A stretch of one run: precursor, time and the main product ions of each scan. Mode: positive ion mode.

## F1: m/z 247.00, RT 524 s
# Ion m/z	int
105.070	100
236.107	99
143.073	89
91.054	70
143.076	69
115.055	57
119.085	52
77.038	46
131.085	43
98.984	43
194.097	42
128.061	41
145.102	38
143.086	37
55.055	37
67.055	36
159.082	36
180.079	36
79.054	35
141.070	34
81.069	33
129.070	32

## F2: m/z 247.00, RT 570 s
# Ion m/z	int
240.149	100
119.085	77
240.152	56
133.100	54
145.101	51
143.086	49
157.101	46
128.063	46
171.088	45
131.085	45
142.077	44
129.069	44
105.071	42
115.054	41
171.086	40
159.115	38
98.984	38
147.080	37
91.054	36
121.064	32
145.065	32
155.085	32
107.087	31
95.085	31
141.068	30
121.100	28

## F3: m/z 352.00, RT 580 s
# Ion m/z	int
59.031	100
172.134	82
172.131	75
172.132	67
135.080	64
119.086	59
73.047	54
131.085	53
172.130	49
185.096	49
157.100	47
227.106	44
121.101	44
133.101	42
211.110	41
159.079	41
157.102	39
172.135	38
157.101	36
257.151	36
211.147	36
177.090	36
147.115	36
185.094	36
59.033	35
155.084	35
172.136	35
149.096	35

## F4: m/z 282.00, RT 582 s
# Ion m/z	int
119.086	100
133.064	76
145.102	68
145.101	63
131.086	63
107.049	54
171.115	51
157.101	50
143.086	49
133.062	49
119.084	47
145.099	45
105.071	44
159.115	44
173.095	44
129.069	43
133.067	41
145.103	40
121.065	40
145.064	39
81.069	39
143.084	38
135.080	38
171.119	38
175.112	38
133.101	36
121.101	36
157.102	36

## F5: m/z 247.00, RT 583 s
# Ion m/z	int
119.086	100
242.282	100
242.287	96
242.284	95
142.158	91
242.285	91
142.160	78
142.157	69
131.085	60
105.071	58
242.279	54
142.161	53
91.054	52
141.070	51
142.162	50
242.280	50
115.054	49
142.077	48
204.159	46
129.070	45
98.984	45
143.086	44
157.100	44
145.102	42
129.068	42
128.065	42
81.070	42
67.054	41

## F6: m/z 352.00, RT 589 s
# Ion m/z	int
59.031	100
119.085	50
121.065	50
145.101	46
145.102	40
185.133	40
172.132	38
123.080	37
133.101	36
159.117	35
161.097	35
105.068	35
135.078	35
161.096	35
131.085	35
159.118	35
169.101	35
157.100	33
157.101	33
173.095	33
59.029	33
81.070	30
173.094	30
119.087	30
185.130	30
171.115	30
143.084	30
149.097	30

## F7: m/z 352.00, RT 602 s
# Ion m/z	int
59.031	100
145.101	57
135.080	51
145.102	49
121.101	45
163.113	42
81.070	40
59.033	40
119.084	37
59.048	37
149.097	37
147.080	37
145.100	35
133.103	35
171.116	34
149.094	34
123.080	34
185.130	34
175.077	34
123.082	32
157.101	32
171.118	32
121.065	32
173.096	32
119.086	32
173.094	32
157.104	32
169.100	31

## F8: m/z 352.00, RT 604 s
# Ion m/z	int
59.031	100
145.100	56
121.064	52
121.101	51
171.116	47
147.079	47
341.094	47
157.101	45
185.132	45
173.095	44
159.080	44
227.143	43
73.047	42
105.069	42
147.080	42
161.095	42
159.117	40
135.079	39
157.102	39
157.100	39
143.086	38
119.085	37
147.116	36
161.096	36
145.102	36
69.070	36
109.100	36
143.085	36

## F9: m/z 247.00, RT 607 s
# Ion m/z	int
119.086	100
105.069	69
143.086	67
129.069	66
98.985	62
117.070	62
141.070	62
131.085	61
143.084	59
145.101	59
133.103	55
159.115	55
95.087	54
159.117	53
143.087	53
105.072	51
119.088	47
131.087	47
157.102	47
157.100	46
128.062	46
98.983	44
157.101	43
69.070	43
147.117	43
145.065	42
93.071	41
91.054	40

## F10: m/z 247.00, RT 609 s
# Ion m/z	int
119.085	100
145.101	78
128.062	61
143.086	59
131.085	56
131.087	54
143.083	51
143.087	51
145.102	49
105.069	48
133.101	47
143.085	45
157.102	45
117.071	44
119.087	43
98.983	42
159.081	42
135.080	41
141.069	41
81.070	39
129.068	39
117.069	39
157.101	37
142.076	36
171.115	36
161.097	35
91.053	34
93.070	34

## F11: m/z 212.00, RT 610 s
# Ion m/z	int
128.062	100
141.070	65
91.054	60
119.085	59
133.102	56
128.065	50
55.053	47
131.085	42
105.069	41
79.053	40
115.054	40
155.086	39
129.069	39
107.084	38
119.088	36
117.068	35
141.072	35
81.070	34
107.086	33
133.100	33
77.038	33
93.070	33
115.056	32
121.101	32
157.100	32
105.073	31
95.085	31
67.054	30

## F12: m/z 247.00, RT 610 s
# Ion m/z	int
119.085	100
128.062	70
131.086	66
98.984	61
145.101	60
133.102	57
119.087	57
143.085	55
131.084	54
157.100	54
129.069	52
143.086	52
133.100	49
157.102	48
105.070	47
141.069	46
121.101	45
155.086	44
159.117	44
159.114	44
142.077	42
173.098	42
117.071	42
173.095	42
159.118	40
105.072	40
107.085	40
157.101	40

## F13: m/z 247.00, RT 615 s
# Ion m/z	int
119.085	100
145.101	88
91.054	71
131.086	66
128.060	65
143.086	63
145.099	62
129.069	61
145.102	54
157.102	53
119.088	47
157.101	47
155.084	46
98.985	45
81.070	45
157.100	44
145.103	43
131.084	41
143.085	41
115.054	40
159.118	39
79.055	38
142.079	38
135.079	37
159.117	36
55.055	36
105.073	36
171.115	36

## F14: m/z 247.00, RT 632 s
# Ion m/z	int
119.086	100
105.069	70
145.103	64
81.069	63
117.071	62
98.985	58
145.102	56
143.086	55
133.101	53
128.063	52
93.070	52
159.115	51
159.114	51
91.053	50
157.102	49
145.101	47
107.085	47
143.087	44
143.084	44
147.117	44
157.100	44
105.072	42
145.099	42
157.101	41
159.117	40
115.054	40
133.103	39
119.088	39

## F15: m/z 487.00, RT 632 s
# Ion m/z	int
125.000	100
181.062	83
181.065	63
153.034	56
153.031	54
485.215	38
439.207	26
479.205	24
485.208	22
479.236	21
475.230	21
477.190	21
211.113	20
475.195	19
439.214	18
477.157	18
421.205	18
123.080	18
171.115	18
393.201	18

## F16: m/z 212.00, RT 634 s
# Ion m/z	int
128.062	100
119.086	68
105.069	60
91.053	58
77.038	55
129.069	50
119.084	45
55.054	44
79.054	44
93.069	42
207.034	41
105.067	41
105.072	41
119.088	39
77.039	39
157.101	37
81.070	37
117.069	35
145.101	35
128.065	33
115.055	33
141.070	33
121.101	33
67.054	31
129.072	31
131.085	30
143.084	30
141.069	30

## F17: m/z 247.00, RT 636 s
# Ion m/z	int
119.085	100
157.101	80
105.070	75
143.086	74
131.085	73
145.100	73
143.085	71
145.101	70
98.985	70
133.101	69
117.070	64
157.100	61
128.062	59
129.070	56
91.053	55
142.077	53
69.070	53
145.102	50
159.119	49
147.080	48
119.087	47
81.069	47
157.102	46
67.055	46
171.116	45
159.081	45
107.086	44
159.116	43

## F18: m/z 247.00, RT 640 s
# Ion m/z	int
119.085	100
174.055	81
174.053	68
159.118	58
129.069	54
141.070	50
129.072	49
133.101	46
119.087	46
143.084	46
81.070	45
145.099	44
159.115	42
159.117	42
121.064	42
145.102	41
105.069	41
98.985	41
131.087	41
173.133	41
131.085	41
128.064	40
157.102	38
93.069	38
81.068	37
98.983	36
145.101	36
143.087	36

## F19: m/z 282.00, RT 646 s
# Ion m/z	int
268.146	100
268.143	97
145.102	72
157.101	72
268.141	68
119.084	63
145.099	62
145.103	61
133.101	61
131.086	59
268.148	59
157.102	56
105.068	53
119.086	52
143.086	52
143.084	52
147.079	49
81.069	47
95.086	46
185.132	44
169.100	44
268.144	42
175.075	40
107.084	40
145.101	40
270.158	39
131.084	39
241.053	39

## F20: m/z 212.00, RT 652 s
# Ion m/z	int
128.062	100
119.085	87
91.053	55
105.070	52
81.070	48
129.069	48
143.085	48
77.039	45
207.031	45
79.054	41
55.053	38
95.086	38
67.055	38
207.035	37
133.101	37
191.002	37
145.099	35
115.055	34
93.070	32
143.088	32
141.069	32
157.101	31
107.085	30
121.101	29
131.086	29

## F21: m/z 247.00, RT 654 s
# Ion m/z	int
119.085	100
145.101	87
98.984	77
145.102	65
133.101	62
131.084	61
105.072	56
143.083	51
91.053	50
142.077	49
155.085	48
95.086	48
159.115	47
143.084	46
105.069	45
119.087	45
69.070	45
157.100	43
129.068	42
133.103	42
115.054	42
133.099	42
107.085	41
131.086	41
93.071	41
143.086	41
121.101	40
141.070	40

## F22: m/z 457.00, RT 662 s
# Ion m/z	int
207.092	100
207.088	42
445.230	31
211.144	30
207.097	29
445.235	28
135.080	26
445.222	26
455.212	25
191.107	24
175.112	22
439.207	22
163.110	22
173.096	22
189.090	22
443.245	21
441.226	20
451.245	20
453.200	20
455.188	20
109.102	19
121.064	19
123.080	19
133.102	19
145.099	19
197.134	19
425.236	19
445.256	18

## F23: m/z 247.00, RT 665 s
# Ion m/z	int
119.085	100
133.100	65
105.069	64
145.102	63
131.084	57
145.101	56
128.063	55
121.101	54
98.983	53
91.054	53
145.099	52
143.086	51
105.072	49
157.100	49
145.103	48
95.085	48
128.060	47
159.117	46
129.069	46
98.986	45
119.087	45
81.069	44
143.083	41
131.086	41
143.087	41
129.072	41
141.070	40
157.101	38

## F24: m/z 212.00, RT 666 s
# Ion m/z	int
105.069	100
119.086	66
131.085	62
91.054	58
143.084	56
115.054	50
55.055	49
145.100	48
191.000	47
93.071	46
107.085	46
157.101	44
142.077	42
133.100	42
141.069	41
105.071	41
77.039	41
77.037	40
79.054	40
207.032	40
207.033	39
128.062	39
159.115	39
141.070	38
81.070	37
93.069	37
145.103	36
207.030	36

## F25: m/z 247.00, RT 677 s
# Ion m/z	int
119.085	100
133.100	70
143.086	63
105.069	62
131.086	60
91.053	53
145.100	53
121.100	51
128.062	51
98.984	50
129.069	50
81.069	47
105.071	46
145.103	46
121.065	43
93.070	42
159.117	42
107.086	40
145.102	40
131.084	40
133.102	40
157.101	39
157.102	39
129.071	39
95.086	39
147.116	38
119.087	37
159.115	37

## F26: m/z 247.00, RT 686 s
# Ion m/z	int
119.085	100
133.100	61
107.085	60
98.984	51
121.102	51
145.102	51
131.085	51
91.055	50
119.087	49
157.101	48
128.061	47
133.102	46
145.099	46
143.084	45
95.086	44
91.053	43
105.069	42
81.069	41
67.054	41
159.117	41
145.098	39
157.098	38
117.070	37
55.054	36
159.115	36
93.071	36
143.086	35
145.103	34

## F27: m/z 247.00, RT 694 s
# Ion m/z	int
105.069	100
143.086	84
131.086	83
119.086	83
119.084	73
145.102	70
155.085	70
143.087	67
117.070	65
145.101	65
98.984	56
133.101	55
67.054	55
105.072	54
81.069	53
128.063	51
115.054	51
129.068	49
159.115	49
81.071	47
95.085	47
119.088	47
121.101	47
145.099	47
157.101	46
91.053	44
145.103	44
131.083	43

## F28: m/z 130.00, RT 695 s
# Ion m/z	int
77.039	100
56.942	78
91.054	67
75.026	65
59.031	65
55.054	64
55.934	44
65.039	40
67.053	37
79.056	35
105.070	34
51.023	32
128.060	31
81.070	27
72.937	26
89.042	25

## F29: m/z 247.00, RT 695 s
# Ion m/z	int
119.086	100
145.101	76
143.086	54
105.069	53
131.086	52
145.103	50
133.101	50
117.071	48
98.983	48
145.102	46
128.061	46
121.101	46
145.104	46
119.084	45
119.088	45
91.053	45
131.088	45
143.084	44
145.099	43
129.069	42
157.101	42
142.079	41
131.084	40
157.100	39
81.070	37
142.075	36
117.069	36
95.084	35

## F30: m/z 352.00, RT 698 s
# Ion m/z	int
59.031	100
119.086	87
159.117	74
73.046	66
133.102	62
145.100	61
133.100	56
73.048	54
135.080	54
145.099	53
143.086	52
171.116	52
171.115	49
173.095	48
147.116	46
59.048	46
107.084	44
131.086	43
183.118	43
177.090	42
59.033	41
157.100	40
149.094	40
185.095	40
187.112	40
173.132	38
59.050	38
121.101	38

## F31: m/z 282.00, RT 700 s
# Ion m/z	int
119.085	100
157.101	72
159.115	66
105.069	63
121.100	62
171.115	55
145.102	55
147.116	54
159.117	54
157.100	52
143.084	51
121.103	50
145.101	49
131.087	48
107.085	48
169.101	48
135.080	47
183.118	46
119.087	46
143.086	45
129.070	44
145.099	43
133.102	43
133.100	43
55.055	43
183.117	43
149.022	42
149.024	42

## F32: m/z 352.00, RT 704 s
# Ion m/z	int
59.049	100
133.101	70
145.099	70
59.031	65
121.100	64
119.086	64
73.046	59
145.101	58
135.080	57
157.101	55
173.093	54
159.115	48
171.116	47
161.095	46
147.079	46
73.048	45
147.116	45
107.085	45
119.084	44
143.084	43
185.094	40
147.080	40
173.097	40
133.099	39
81.070	39
121.102	39
173.099	38
183.120	38

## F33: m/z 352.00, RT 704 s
# Ion m/z	int
59.031	100
119.086	61
145.102	53
131.086	49
73.046	49
147.116	45
133.103	43
171.116	43
59.048	42
157.102	42
107.085	38
121.100	38
135.080	37
149.094	37
159.115	36
159.117	36
147.117	36
145.101	36
159.118	35
195.116	35
135.082	35
145.099	33
133.101	33
157.101	33
105.070	33
173.096	33
199.112	32
59.051	32

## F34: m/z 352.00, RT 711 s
# Ion m/z	int
59.049	100
119.085	76
59.030	70
133.101	65
131.085	61
145.101	59
171.118	59
157.101	58
59.032	58
145.099	56
143.084	55
159.117	55
81.070	54
171.116	50
169.100	46
159.114	43
121.101	42
161.097	42
123.082	42
173.132	42
119.087	41
173.097	41
135.081	41
159.115	40
183.118	39
161.095	39
147.081	39
175.112	38

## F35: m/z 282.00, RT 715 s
# Ion m/z	int
119.086	100
133.100	56
145.102	56
135.080	52
131.085	48
145.101	46
143.084	45
159.117	44
145.103	44
157.101	44
79.053	43
159.115	42
107.085	42
171.116	41
145.099	39
143.087	39
167.032	38
169.101	38
155.085	38
123.080	37
159.119	37
119.088	37
55.053	37
121.102	37
131.087	36
149.023	35
105.070	34
133.102	34

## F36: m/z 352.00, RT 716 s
# Ion m/z	int
59.049	100
133.102	69
121.100	60
119.085	57
145.100	54
107.085	52
185.133	50
93.069	48
133.100	48
183.115	48
101.058	46
81.070	45
345.164	45
143.084	44
187.111	44
121.065	44
163.111	43
121.102	43
59.051	42
119.087	42
159.117	42
149.097	42
173.132	41
59.031	40
101.060	40
95.085	40
145.102	39
157.103	38

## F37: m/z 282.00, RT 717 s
# Ion m/z	int
145.101	100
119.086	73
157.101	69
157.100	56
133.100	53
119.084	48
171.118	48
131.086	47
155.085	47
169.101	45
159.118	43
145.099	43
145.102	43
157.104	43
143.086	42
143.087	42
171.116	40
107.084	40
209.131	39
147.081	39
145.103	38
109.100	38
105.070	37
117.070	37
141.070	36
149.024	36
159.115	35
159.119	35

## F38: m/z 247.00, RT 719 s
# Ion m/z	int
119.085	100
131.086	79
143.084	65
145.100	59
143.086	59
133.101	59
91.054	54
98.984	52
105.068	49
95.085	49
155.087	49
145.102	48
157.101	48
81.068	46
119.087	46
121.101	45
157.100	45
155.085	44
105.073	44
57.069	43
55.053	40
107.086	39
115.054	39
128.061	38
81.070	38
159.118	37
67.054	36
147.116	36

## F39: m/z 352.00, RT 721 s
# Ion m/z	int
133.101	100
59.031	98
59.049	77
119.086	76
159.117	71
157.102	68
173.134	64
119.083	62
145.102	62
105.070	61
73.048	59
143.086	57
173.131	56
101.060	55
121.101	55
107.085	54
149.097	54
135.080	54
187.111	53
209.132	51
59.033	49
159.115	49
173.097	49
59.051	49
147.117	48
101.058	48
147.116	47
93.069	47

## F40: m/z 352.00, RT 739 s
# Ion m/z	int
59.031	100
119.085	62
133.100	56
73.048	49
133.102	40
59.033	40
145.099	39
135.079	39
73.046	38
341.091	37
121.101	37
119.087	37
147.116	36
101.061	34
145.102	34
159.118	34
145.104	34
171.115	34
175.110	33
143.086	33
159.115	32
147.115	31
95.085	31
171.116	31
149.097	31
107.085	31
131.086	31
157.102	31

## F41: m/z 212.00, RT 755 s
# Ion m/z	int
81.070	100
95.085	92
55.055	85
67.054	73
55.053	68
119.085	59
91.054	54
133.100	49
95.087	47
77.038	47
93.070	46
81.072	45
81.068	45
207.031	45
67.052	43
69.070	42
141.070	41
109.102	40
95.083	39
67.055	38
207.032	38
109.099	37
143.084	37
115.054	37
83.084	36
128.061	35
105.073	34
105.068	34

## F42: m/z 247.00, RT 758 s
# Ion m/z	int
98.984	100
131.085	78
119.085	72
143.086	70
67.054	69
81.069	68
69.070	61
95.085	61
55.053	59
93.070	59
124.038	58
128.062	55
83.085	55
121.101	54
91.055	52
145.102	49
145.099	49
145.101	49
57.070	47
143.085	47
133.101	46
159.117	46
157.102	45
155.087	44
129.069	44
107.085	44
143.087	43
159.115	42

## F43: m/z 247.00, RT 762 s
# Ion m/z	int
55.054	100
119.085	89
107.085	87
91.054	82
131.086	71
145.102	69
133.101	65
105.069	63
98.984	63
81.069	62
131.084	62
157.102	59
147.117	59
69.070	58
95.085	57
67.053	57
143.086	57
81.071	56
145.099	55
145.103	52
93.069	51
143.084	51
145.101	49
57.070	49
119.087	48
124.039	48
161.095	48
105.071	46

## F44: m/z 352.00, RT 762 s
# Ion m/z	int
59.030	100
119.085	67
159.117	59
159.115	54
73.046	49
171.116	48
59.032	46
159.118	45
169.100	44
73.049	43
121.101	42
81.070	42
171.115	39
145.099	38
113.060	38
147.115	38
107.086	37
133.101	36
145.101	36
157.101	36
143.086	35
135.079	35
95.086	34
131.086	33
147.080	32
121.066	32
59.048	31
109.100	31

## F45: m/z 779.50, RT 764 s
# Ion m/z	int
777.466	100
151.112	98
777.480	92
757.317	92
765.316	84
747.311	82
747.342	76
751.333	75
755.358	64
425.269	63
757.373	57
743.300	56
753.323	56
749.354	55
759.304	55
769.327	55
775.373	55
741.337	55
758.348	53

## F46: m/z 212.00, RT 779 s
# Ion m/z	int
95.085	100
67.054	82
81.070	74
55.054	69
91.055	59
119.085	54
105.070	51
119.087	49
207.030	46
105.068	46
95.087	41
128.061	41
141.070	41
109.100	40
67.053	40
133.102	38
81.072	37
77.038	36
93.070	35
79.053	35
133.100	35
207.033	35
142.079	35
91.053	34
141.068	34
141.071	34
107.085	33
207.032	32

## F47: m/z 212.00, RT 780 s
# Ion m/z	int
67.054	100
81.070	94
95.085	92
55.053	91
128.061	84
55.055	78
79.053	76
95.087	64
105.069	63
133.101	59
119.085	59
119.087	54
207.032	53
109.100	50
81.068	47
121.064	47
142.079	45
67.055	45
155.085	45
77.038	43
145.100	42
129.069	41
207.030	40
69.070	39
141.070	39
107.085	38
79.055	38
105.071	37

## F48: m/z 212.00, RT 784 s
# Ion m/z	int
95.086	100
91.055	83
81.069	69
55.054	61
119.085	60
67.054	57
109.101	51
128.061	46
81.071	46
207.033	41
145.102	41
115.054	40
67.053	40
107.085	39
69.071	39
79.054	39
133.101	38
95.084	38
105.070	37
77.039	36
191.000	35
207.032	35
145.100	35
93.070	35
55.056	35
143.084	35
147.117	35
191.001	33

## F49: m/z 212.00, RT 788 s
# Ion m/z	int
95.085	100
55.053	86
67.054	80
81.070	63
91.053	62
95.088	57
119.086	55
81.068	53
141.070	51
55.055	49
67.055	48
93.071	48
105.068	45
69.071	44
79.055	43
91.055	41
83.084	40
145.100	39
105.070	39
109.101	38
77.037	38
142.078	34
207.033	34
69.069	33
207.035	32
128.062	32
143.084	31
77.039	30

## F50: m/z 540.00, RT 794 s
# Ion m/z	int
531.236	100
507.262	89
507.255	86
507.271	69
507.251	69
513.281	68
505.262	56
509.268	55
511.269	54
531.253	54
513.269	53
529.281	52
513.292	52
529.316	48
513.285	48
511.308	47
501.284	46
533.303	46
527.299	45
519.262	45
133.101	43
121.101	43
527.201	43
527.257	42

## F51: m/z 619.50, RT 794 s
# Ion m/z	int
528.131	100
601.168	92
601.160	83
528.140	82
601.155	60
603.279	46
589.278	44
603.319	42
599.323	41
585.272	41
602.159	39
591.318	38
583.294	37
605.288	37
595.278	37
591.271	36
185.133	34
611.313	32

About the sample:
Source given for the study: Water
Sample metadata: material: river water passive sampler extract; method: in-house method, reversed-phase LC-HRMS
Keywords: Network
Repository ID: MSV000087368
